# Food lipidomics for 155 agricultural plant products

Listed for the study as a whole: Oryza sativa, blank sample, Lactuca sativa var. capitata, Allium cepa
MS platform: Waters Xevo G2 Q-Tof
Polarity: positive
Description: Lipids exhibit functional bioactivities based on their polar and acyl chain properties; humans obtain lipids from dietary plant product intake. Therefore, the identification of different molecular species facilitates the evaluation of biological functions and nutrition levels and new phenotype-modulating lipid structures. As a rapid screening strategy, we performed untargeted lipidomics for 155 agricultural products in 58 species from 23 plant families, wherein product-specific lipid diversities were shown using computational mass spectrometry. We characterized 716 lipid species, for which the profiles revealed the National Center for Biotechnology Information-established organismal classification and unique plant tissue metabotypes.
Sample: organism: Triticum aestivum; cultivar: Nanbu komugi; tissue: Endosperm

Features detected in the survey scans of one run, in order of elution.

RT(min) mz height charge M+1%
13.76 195.063 9.0e2 - -
13.76 193.122 8.3e2 - -
13.76 127.073 8.3e2 - -
13.76 246.171 6.9e2 - -
13.76 257.138 6.2e2 - -
13.76 201.116 5.9e2 - -
13.76 171.103 8.5e2 - -
13.76 130.160 7.2e2 - -
13.77 228.129 7.1e2 - -
13.77 279.153 6.7e2 - -
13.77 253.143 1.1e3 - -
13.77 209.114 1.1e3 - -
13.77 239.125 1.1e3 - -
13.77 205.067 6.1e2 - -
13.78 169.120 8.1e2 - -
13.78 197.118 1.4e3 - -
13.78 197.158 7.4e2 - -
13.78 302.199 6.8e2 - -
13.79 130.048 7.8e2 - -
13.79 269.144 7.7e2 - -
13.79 165.094 7.4e2 - -
13.79 139.112 6.7e2 - -
13.79 269.178 1.1e3 - -
13.79 171.150 8.9e2 - -
13.79 245.139 5.9e2 - -
13.79 243.124 5.9e2 - -
13.80 260.149 1.2e3 - -
13.80 187.091 7.5e2 - -
13.80 391.287 6.4e2 - -
13.80 195.141 8.7e2 - -
13.80 267.153 8.6e2 - -
13.80 183.099 1.7e3 - -
13.81 246.167 9.7e2 - -
13.81 197.152 6.6e2 - -
13.81 155.110 1.5e3 - -
13.81 171.147 1.2e3 - -
13.81 251.124 1.1e3 - -
13.81 213.115 1.1e3 - -
13.81 195.109 6.0e2 - -
13.82 195.130 1.8e3 - -
13.82 239.128 9.2e2 - -
13.82 316.174 6.4e2 - -
13.82 155.103 1.5e3 - -
13.82 199.133 7.3e2 - -
13.82 262.168 6.7e2 - -
13.83 244.159 6.6e2 - -
13.83 171.106 7.8e2 - -
13.83 218.141 6.4e2 - -
13.83 187.098 6.4e2 - -
13.83 253.140 6.0e2 - -
13.84 209.117 1.3e3 - -
13.84 167.110 8.1e2 - -
13.84 185.082 7.9e2 - -
13.84 141.091 7.6e2 - -
13.84 225.108 7.5e2 - -
13.84 146.973 1.2e3 - -
13.84 179.109 8.9e2 - -
13.84 197.158 6.4e2 - -
13.85 139.050 1.7e3 - -
13.85 325.159 7.2e2 - -
13.85 223.135 6.6e2 - -
13.85 255.159 1.3e3 - -
13.85 111.080 6.5e2 - -
13.85 318.189 6.1e2 - -
13.86 228.197 1.5e3 - -
13.86 129.100 9.1e2 - -
13.86 213.149 6.4e2 - -
13.87 195.135 1.5e3 - -
13.87 253.144 7.7e2 - -
13.87 269.138 6.9e2 - -
13.87 137.097 5.9e2 - -
13.87 279.157 1.4e3 - -
13.87 318.191 8.7e2 - -
13.87 262.165 7.0e2 - -
13.87 149.028 6.1e2 - -
13.87 260.150 1.3e3 - -
13.87 123.081 1.2e3 - -
13.87 153.092 9.6e2 - -
13.87 246.172 9.2e2 - -
13.87 185.082 8.5e2 - -
13.87 283.153 7.7e2 - -
13.87 139.076 7.7e2 - -
13.88 254.145 8.4e2 - -
13.88 237.156 7.7e2 - -
13.88 255.197 6.8e2 - -
13.89 213.112 1.3e3 - -
13.89 141.094 8.3e2 - -
13.89 271.154 7.6e2 - -
13.90 211.096 9.7e2 - -
13.90 271.190 6.0e2 - -
13.90 255.158 1.0e3 - -
13.90 103.956 9.2e2 - -
13.90 217.113 6.2e2 - -
13.90 269.134 8.3e2 - -
13.90 185.122 8.3e2 - -
13.90 119.089 8.2e2 - -
13.90 115.076 6.7e2 - -
13.90 235.135 6.0e2 - -
13.91 229.145 1.2e3 - -
13.91 195.103 7.4e2 - -
13.91 151.096 6.0e2 - -
13.91 151.112 8.4e2 - -
13.91 199.097 8.3e2 - -
13.91 237.111 6.1e2 - -
13.92 239.126 7.3e2 - -
13.92 255.125 6.4e2 - -
13.92 271.182 6.3e2 - -
13.92 241.144 8.3e2 - -
13.92 127.075 7.7e2 - -
13.93 170.130 1.8e3 - -
13.93 228.193 1.1e3 - -
13.93 141.092 8.2e2 - -
13.93 193.120 8.1e2 - -
13.93 130.160 7.4e2 - -
13.93 276.144 7.4e2 - -
13.93 171.135 6.4e2 - -
13.93 289.181 6.2e2 - -
13.93 274.165 1.2e3 - -
13.93 199.091 1.2e3 - -
13.93 244.154 1.2e3 - -
13.93 185.081 6.6e2 - -
13.93 111.083 6.6e2 - -
13.93 391.284 6.1e2 - -
13.94 288.183 9.3e2 - -
13.94 255.199 7.0e2 - -
13.94 181.120 6.8e2 - -
13.94 103.954 9.3e2 - -
13.94 187.094 8.9e2 - -
13.94 251.162 6.3e2 - -
13.95 213.152 8.1e2 - -
13.95 215.126 7.2e2 - -
13.95 228.132 6.5e2 - -
13.96 253.142 9.4e2 - -
13.96 302.199 7.9e2 - -
13.96 239.129 1.0e3 - -
13.96 228.199 9.3e2 - -
13.96 119.089 8.7e2 - -
13.96 201.110 6.8e2 - -
13.96 169.125 6.3e2 - -
13.96 227.197 6.1e2 - -
13.97 137.095 7.9e2 - -
13.97 215.131 6.6e2 - -
13.97 153.091 8.3e2 - -
13.97 125.099 7.0e2 - -
13.97 251.183 6.0e2 - -
13.98 260.152 1.2e3 - -
13.98 229.143 1.1e3 - -
13.98 195.134 9.6e2 - -
13.98 211.103 7.6e2 - -
13.98 267.146 7.2e2 - -
13.98 193.124 6.8e2 - -
13.98 229.146 1.4e3 - -
13.98 171.149 1.2e3 - -
13.98 171.102 1.0e3 - -
13.98 201.116 8.1e2 - -
13.98 277.184 6.2e2 - -
13.99 269.138 1.1e3 - -
13.99 267.120 1.1e3 - -
13.99 245.142 7.8e2 - -
13.99 185.081 6.5e2 - -
13.99 271.155 8.6e2 - -
13.99 304.176 7.8e2 - -
13.99 302.203 9.2e2 - -
13.99 185.119 9.1e2 - -
13.99 179.107 7.8e2 - -
13.99 137.099 7.0e2 - -
13.99 311.188 6.3e2 - -
14.00 157.085 1.7e3 - -
14.00 255.128 6.5e2 - -
14.00 244.149 6.3e2 - -
14.00 205.066 6.2e2 - -
14.01 167.105 1.5e3 - -
14.01 253.145 9.3e2 - -
14.01 141.090 8.4e2 - -
14.01 105.953 7.5e2 - -
14.01 263.166 6.0e2 - -
14.01 151.096 5.8e2 - -
14.01 273.168 6.5e2 - -
14.02 257.139 9.6e2 - -
14.02 245.136 7.2e2 - -
14.02 269.180 6.4e2 - -
14.02 225.111 1.1e3 - -
14.02 267.159 7.6e2 - -
14.02 211.093 7.4e2 - -
14.02 251.167 5.9e2 - -
14.03 246.170 1.3e3 - -
14.03 279.154 1.0e3 - -
14.03 171.105 9.8e2 - -
14.03 181.123 6.8e2 - -
14.03 274.166 9.3e2 1 27
14.03 139.075 7.0e2 - -
14.03 302.196 1.1e3 - -
14.03 223.133 9.4e2 - -
14.03 111.078 6.9e2 - -
14.04 153.087 1.0e3 - -
14.04 213.148 9.5e2 - -
14.04 225.117 8.6e2 - -
14.04 165.092 8.1e2 - -
14.04 201.114 1.2e3 - -
14.04 149.024 1.2e3 - -
14.04 101.059 8.4e2 - -
14.04 207.136 7.7e2 - -
14.05 299.148 1.1e3 - -
14.05 267.123 8.7e2 - -
14.05 237.147 7.3e2 - -
14.05 188.956 9.4e2 - -
14.05 167.072 6.3e2 - -
14.05 155.072 6.1e2 - -
14.05 243.127 5.9e2 - -
14.06 255.161 1.3e3 - -
14.06 267.147 1.1e3 - -
14.06 244.156 6.8e2 - -
14.06 141.094 8.8e2 - -
14.06 167.068 5.9e2 - -
14.07 241.142 7.9e2 - -
14.07 223.134 6.5e2 - -
14.07 251.184 1.2e3 - -
14.07 139.080 6.0e2 - -
14.08 257.136 9.9e2 - -
14.08 199.095 7.6e2 - -
14.08 195.123 6.8e2 - -
14.08 316.168 9.3e2 - -
14.08 245.137 6.6e2 - -
14.08 271.153 6.4e2 - -
14.08 115.075 6.3e2 - -
14.09 123.080 1.5e3 - -
14.09 262.163 1.5e3 1 20
14.09 244.154 9.8e2 - -
14.09 304.180 7.6e2 - -
14.10 139.049 1.1e3 - -
14.10 185.118 1.1e3 - -
14.10 141.091 1.0e3 - -
14.10 253.142 9.9e2 - -
14.10 225.108 8.7e2 - -
14.10 113.059 8.5e2 - -
14.10 241.147 7.7e2 - -
14.10 318.199 6.6e2 - -
14.11 163.133 7.2e2 - -
14.11 139.078 7.1e2 - -
14.11 213.113 1.4e3 1 20
14.11 243.126 8.6e2 - -
14.11 318.193 8.0e2 - -
14.11 125.061 7.1e2 - -
14.11 251.190 6.6e2 - -
14.11 253.180 6.4e2 - -
14.12 255.162 8.6e2 - -
14.12 187.131 6.2e2 - -
14.12 258.125 6.0e2 - -
14.12 171.102 9.5e2 - -
14.13 188.958 1.7e3 - -
14.13 185.113 9.6e2 - -
14.13 183.138 8.6e2 - -
14.13 245.141 8.4e2 - -
14.13 260.151 1.2e3 - -
14.13 227.200 7.2e2 - -
14.13 191.051 5.9e2 - -
14.14 225.111 9.4e2 - -
14.14 237.149 7.9e2 - -
14.14 255.154 1.2e3 - -
14.14 103.957 9.5e2 - -
14.14 195.140 7.2e2 - -
14.14 213.148 6.3e2 - -
14.15 201.113 1.3e3 - -
14.15 195.106 6.1e2 - -
14.15 304.174 7.9e2 1 24
14.15 153.089 6.1e2 - -
14.16 239.126 1.2e3 - -
14.16 129.105 7.5e2 - -
14.16 182.190 6.4e2 - -
14.16 165.091 1.2e3 - -
14.16 255.160 1.1e3 - -
14.17 228.195 1.2e3 - -
14.17 262.168 8.2e2 - -
14.17 139.075 6.7e2 - -
14.17 227.203 6.3e2 - -
14.17 253.178 7.2e2 - -
14.17 111.083 6.7e2 - -
14.18 244.154 9.3e2 - -
14.18 225.149 7.8e2 - -
14.18 119.090 7.9e2 - -
14.18 197.155 6.2e2 - -
14.19 197.117 1.2e3 - -
14.19 267.125 1.0e3 - -
14.19 225.118 6.7e2 - -
14.19 281.138 5.9e2 - -
14.19 115.078 1.2e3 - -
14.19 230.143 7.0e2 - -
14.19 288.180 1.1e3 - -
14.19 295.182 6.8e2 - -
14.20 241.144 9.7e2 - -
14.20 195.136 9.5e2 - -
14.20 129.102 8.0e2 - -
14.20 193.122 7.0e2 - -
14.20 251.189 1.2e3 - -
14.20 302.190 7.3e2 - -
14.20 229.109 7.1e2 - -
14.21 267.154 1.3e3 - -
14.21 169.125 6.2e2 - -
14.21 318.191 9.6e2 - -
14.21 109.101 7.1e2 - -
14.21 255.122 6.1e2 - -
14.22 269.132 1.0e3 - -
14.22 195.140 8.6e2 - -
14.22 239.131 8.0e2 - -
14.22 290.160 6.7e2 - -
14.22 283.151 6.3e2 - -
14.22 271.151 6.1e2 - -
14.22 141.092 9.7e2 - -
14.22 260.149 1.2e3 - -
14.22 318.188 1.2e3 - -
14.22 181.090 8.4e2 - -
14.22 243.125 7.5e2 - -
14.22 257.136 7.5e2 - -
14.22 115.075 6.8e2 - -
14.22 199.139 6.2e2 - -
14.23 251.184 9.2e2 - -
14.23 185.116 8.6e2 - -
14.23 195.103 7.5e2 - -
14.23 288.185 7.7e2 - -
14.23 235.168 6.9e2 - -
14.23 272.154 5.9e2 - -
14.24 237.149 8.1e2 - -
14.24 245.137 8.2e2 - -
14.25 195.099 1.2e3 - -
14.25 171.101 1.1e3 - -
14.25 171.150 1.0e3 - -
14.25 185.081 7.0e2 - -
14.25 269.180 6.7e2 - -
14.25 139.044 6.2e2 - -
14.25 258.132 6.7e2 - -
14.26 251.184 1.1e3 - -
14.26 209.118 1.0e3 - -
14.26 169.119 7.8e2 - -
14.26 271.160 6.6e2 - -
14.27 155.071 8.7e2 - -
14.27 251.128 7.8e2 - -
14.27 253.182 7.6e2 - -
14.27 167.071 7.2e2 - -
14.27 195.118 6.3e2 - -
14.27 197.158 6.0e2 - -
14.27 171.106 1.0e3 - -
14.28 229.145 1.1e3 - -
14.28 239.124 9.6e2 - -
14.28 190.959 1.4e3 - -
14.28 274.166 1.0e3 - -
14.28 187.095 6.1e2 - -
14.28 194.119 6.1e2 - -
14.28 123.080 9.1e2 - -
14.28 318.196 6.5e2 - -
14.28 139.073 6.2e2 - -
14.29 262.165 1.1e3 - -
14.29 269.246 8.5e2 - -
14.29 171.101 1.1e3 - -
14.29 253.146 9.7e2 - -
14.29 201.114 8.4e2 - -
14.29 193.119 6.6e2 - -
14.30 304.170 1.0e3 - -
14.30 151.095 9.3e2 - -
14.30 167.105 7.8e2 - -
14.30 391.286 7.1e2 - -
14.30 288.179 6.1e2 - -
14.30 246.170 8.6e2 - -
14.30 137.097 6.4e2 - -
14.31 288.184 7.8e2 - -
14.31 302.200 6.3e2 - -
14.31 225.147 7.2e2 - -
14.31 195.137 9.2e2 - -
14.31 269.175 7.3e2 - -
14.31 179.106 6.8e2 - -
14.32 171.149 1.3e3 - -
14.32 279.160 1.1e3 - -
14.32 187.099 6.7e2 - -
14.32 229.143 1.3e3 - -
14.32 197.118 1.1e3 - -
14.32 227.201 9.9e2 - -
14.32 251.125 8.0e2 - -
14.33 129.102 6.1e2 - -
14.33 260.149 1.5e3 - -
14.33 170.124 1.4e3 - -
14.33 246.173 6.7e2 - -
14.34 225.113 1.0e3 - -
14.34 243.123 8.8e2 - -
14.34 211.097 8.3e2 - -
14.34 103.952 6.5e2 - -
14.34 255.196 6.4e2 - -
14.34 185.120 1.2e3 - -
14.34 253.139 1.1e3 - -
14.34 195.101 8.7e2 - -
14.34 129.106 6.4e2 - -
14.34 267.122 6.3e2 - -
14.35 201.111 1.3e3 - -
14.35 234.130 7.1e2 - -
14.35 265.138 7.4e2 - -
14.36 255.160 1.1e3 - -
14.36 141.090 8.6e2 - -
14.37 244.155 9.3e2 - -
14.37 241.145 8.8e2 - -
14.37 187.095 6.0e2 - -
14.38 153.089 1.2e3 - -
14.39 262.164 1.3e3 - -
